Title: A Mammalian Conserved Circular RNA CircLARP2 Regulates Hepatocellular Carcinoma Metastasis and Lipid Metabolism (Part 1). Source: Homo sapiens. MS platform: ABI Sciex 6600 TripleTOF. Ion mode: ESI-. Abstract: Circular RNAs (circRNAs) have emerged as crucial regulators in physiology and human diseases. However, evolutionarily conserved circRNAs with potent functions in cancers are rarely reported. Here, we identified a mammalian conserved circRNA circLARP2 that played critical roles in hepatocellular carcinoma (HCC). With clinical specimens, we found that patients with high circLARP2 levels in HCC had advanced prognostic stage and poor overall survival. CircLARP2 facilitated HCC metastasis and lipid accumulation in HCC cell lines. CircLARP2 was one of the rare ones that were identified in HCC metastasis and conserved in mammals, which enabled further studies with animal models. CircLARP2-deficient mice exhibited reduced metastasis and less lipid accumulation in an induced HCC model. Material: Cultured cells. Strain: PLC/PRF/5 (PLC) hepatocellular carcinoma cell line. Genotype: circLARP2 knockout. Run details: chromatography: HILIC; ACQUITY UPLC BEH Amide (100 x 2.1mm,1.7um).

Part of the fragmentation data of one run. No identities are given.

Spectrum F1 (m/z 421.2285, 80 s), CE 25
216.9445:100 284.9323:47 148.9567:44 174.9563:33 80.9644:32 421.2313:23 253.2172:22 76.8805:15

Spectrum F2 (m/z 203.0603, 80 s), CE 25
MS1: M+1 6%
161.0130:100 203.0606:25 114.9378:13 118.9655:11 158.9972:4 156.9987:4 175.0648:2 116.0498:2 146.9608:2 184.8759:2 156.9561:2

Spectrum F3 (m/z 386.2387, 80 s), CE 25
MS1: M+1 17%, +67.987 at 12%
386.2385:100 112.9847:4 174.9568:4 130.9515:3 173.0811:3

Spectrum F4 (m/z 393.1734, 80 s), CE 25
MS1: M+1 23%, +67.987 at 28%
325.1853:100 214.2719:8 189.0076:6 174.9559:6 238.7770:4 119.9235:4 120.1575:4

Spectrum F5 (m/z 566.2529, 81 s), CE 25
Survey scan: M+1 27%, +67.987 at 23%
301.2189:100 498.2662:63 214.7469:53 294.8887:45 301.9056:31 164.9272:24 344.1207:23 196.0361:22

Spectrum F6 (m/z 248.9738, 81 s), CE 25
248.9739:100 112.9849:84 180.9119:13 180.9236:7 136.9093:3 180.9734:2 214.7829:2 154.9733:2 198.9222:1 220.9081:1 92.0810:1

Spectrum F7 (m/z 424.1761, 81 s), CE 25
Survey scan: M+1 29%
171.1025:100 199.1342:55 174.9554:32 227.2029:27 215.1389:24 298.9107:16 301.9463:15 208.8941:14 256.8774:14

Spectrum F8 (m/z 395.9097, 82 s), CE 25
171.1027:100 191.9464:73 213.8943:53 118.9827:17 120.0050:16

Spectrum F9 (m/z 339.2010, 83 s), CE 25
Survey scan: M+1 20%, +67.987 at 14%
339.2010:100 158.9284:4 234.0673:2 174.9341:2 114.9389:2

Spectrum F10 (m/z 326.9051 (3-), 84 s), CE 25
174.9559:100 146.9383:72 190.9278:67 214.9201:11 283.2443:11 146.9597:9 92.8446:6 314.0762:6 159.7458:6 470.2306:5 258.9225:5 124.2145:5 261.8173:5 79.8705:5

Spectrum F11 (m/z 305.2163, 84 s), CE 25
174.9559:100 146.9608:19 305.2166:18

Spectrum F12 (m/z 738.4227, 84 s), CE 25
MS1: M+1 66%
174.9558:100 102.9563:74 214.1331:71 214.1096:61 125.0965:48 112.9849:44 187.0986:43 273.7635:43 271.2899:39 368.7926:38 469.4433:38 336.1758:37

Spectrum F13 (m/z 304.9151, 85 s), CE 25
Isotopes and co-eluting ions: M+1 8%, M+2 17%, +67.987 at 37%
174.9559:100 146.9607:16 304.9146:4 276.9193:1 248.9247:1

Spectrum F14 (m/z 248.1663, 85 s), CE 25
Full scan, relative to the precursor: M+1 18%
112.9849:100 248.1661:84 220.1711:75 180.0658:24 180.9125:22 202.0031:17 146.9602:9 202.0490:6 118.0504:5 202.1673:4 101.9242:4 215.0857:4 126.9051:4

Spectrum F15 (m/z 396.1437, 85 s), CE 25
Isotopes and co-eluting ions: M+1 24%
171.1026:100 191.9469:30 213.9781:18 301.9060:10 174.9558:9 192.9293:6 260.0472:6 191.9285:6 205.0663:5 290.3067:5 81.9619:5

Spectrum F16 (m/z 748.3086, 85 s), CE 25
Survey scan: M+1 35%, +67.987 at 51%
112.9850:100 599.2054:8 104.1716:7

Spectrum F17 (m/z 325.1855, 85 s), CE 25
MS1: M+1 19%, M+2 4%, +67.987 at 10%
325.1855:100 189.0076:2 174.9563:1 146.9597:1 104.9529:1 189.9322:1 144.9427:1 126.9046:1 131.0734:1 205.9605:1

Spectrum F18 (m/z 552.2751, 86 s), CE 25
327.2343:100 283.2440:54 224.0696:25 242.0455:11 140.0113:10 229.1973:9 242.0797:8 78.9582:5 196.0384:4 168.0431:3 249.1871:2 216.0336:2 152.9955:2 177.1656:2 149.1337:2 191.1794:1 297.2236:1 176.0317:1 249.1494:1 140.8199:1 262.7146:1 163.1494:1

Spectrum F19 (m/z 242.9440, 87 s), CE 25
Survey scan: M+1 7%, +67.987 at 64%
174.9559:100 146.9608:26 213.8259:1 148.9569:1

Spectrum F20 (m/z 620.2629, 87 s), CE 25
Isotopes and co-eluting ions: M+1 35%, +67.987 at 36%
327.2344:100 552.2744:46 283.2439:37 242.0452:21 140.0115:17 196.0364:9 388.2339:5 190.2143:5 141.9549:5 358.0353:5 549.4279:4 78.9581:4 191.1551:4

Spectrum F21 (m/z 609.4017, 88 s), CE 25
196.0378:100 327.2355:97 216.1294:78 448.1649:49 264.7398:45 314.8448:43 152.9958:40 128.9790:38 493.4721:37

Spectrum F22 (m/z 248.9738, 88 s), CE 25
248.9740:100 112.9849:60 180.9090:9 180.9233:4 136.9086:2 214.2171:2 214.2368:2 180.9735:1 198.9228:1 84.0768:1 152.9180:1 86.0491:1

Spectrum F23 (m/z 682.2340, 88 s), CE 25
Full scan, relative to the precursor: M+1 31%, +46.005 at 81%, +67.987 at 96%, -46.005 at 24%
325.9973:100 682.2377:97 608.2354:95 298.0025:51 457.1932:47 196.0380:44 327.2350:32 112.9846:32 301.9005:24 174.9558:23 586.6848:13 78.9581:12 254.0366:11 84.8696:11 167.1080:11

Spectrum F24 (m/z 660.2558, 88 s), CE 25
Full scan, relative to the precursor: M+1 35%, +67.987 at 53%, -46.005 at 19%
524.2791:100 327.2335:75 283.2429:26 196.0379:17 592.2595:15 301.9060:11 304.9170:10 420.8290:7 327.7527:7 98.9153:7 529.1991:7 170.7912:6 135.1580:5

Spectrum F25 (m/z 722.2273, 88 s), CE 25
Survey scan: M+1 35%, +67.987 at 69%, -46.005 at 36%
608.2329:100 325.9980:27 457.1955:27 298.0036:18 301.9462:17 174.9555:11 292.2387:8 377.3624:8 568.5977:8 304.9389:8 243.2162:8 112.9851:7

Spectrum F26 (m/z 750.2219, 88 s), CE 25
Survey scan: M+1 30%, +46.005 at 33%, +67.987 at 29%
682.2318:100 174.9560:53 608.2326:37 325.9972:37 298.0031:29 457.1891:27 196.0374:15 112.9855:14 394.6905:14 352.7612:12 76.9056:11

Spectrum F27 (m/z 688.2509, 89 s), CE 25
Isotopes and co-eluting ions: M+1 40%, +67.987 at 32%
552.2766:100 327.2347:98 283.2439:35 140.0114:16 242.0431:15 433.4041:11 269.9561:11

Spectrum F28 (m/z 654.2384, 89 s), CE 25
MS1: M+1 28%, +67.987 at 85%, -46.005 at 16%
608.2353:100 298.0024:60 196.0385:28 214.1038:28 447.1663:20 304.9146:14 164.9254:14 279.9909:11 432.0395:11 301.9091:10 538.7672:9 286.3084:8 133.9752:7

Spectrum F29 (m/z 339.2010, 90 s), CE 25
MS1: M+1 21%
339.2012:100 213.9258:1 126.9045:1

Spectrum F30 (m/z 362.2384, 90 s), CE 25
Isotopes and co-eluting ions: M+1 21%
362.2385:100 158.9777:5 164.9267:3 294.8864:2 308.7790:1
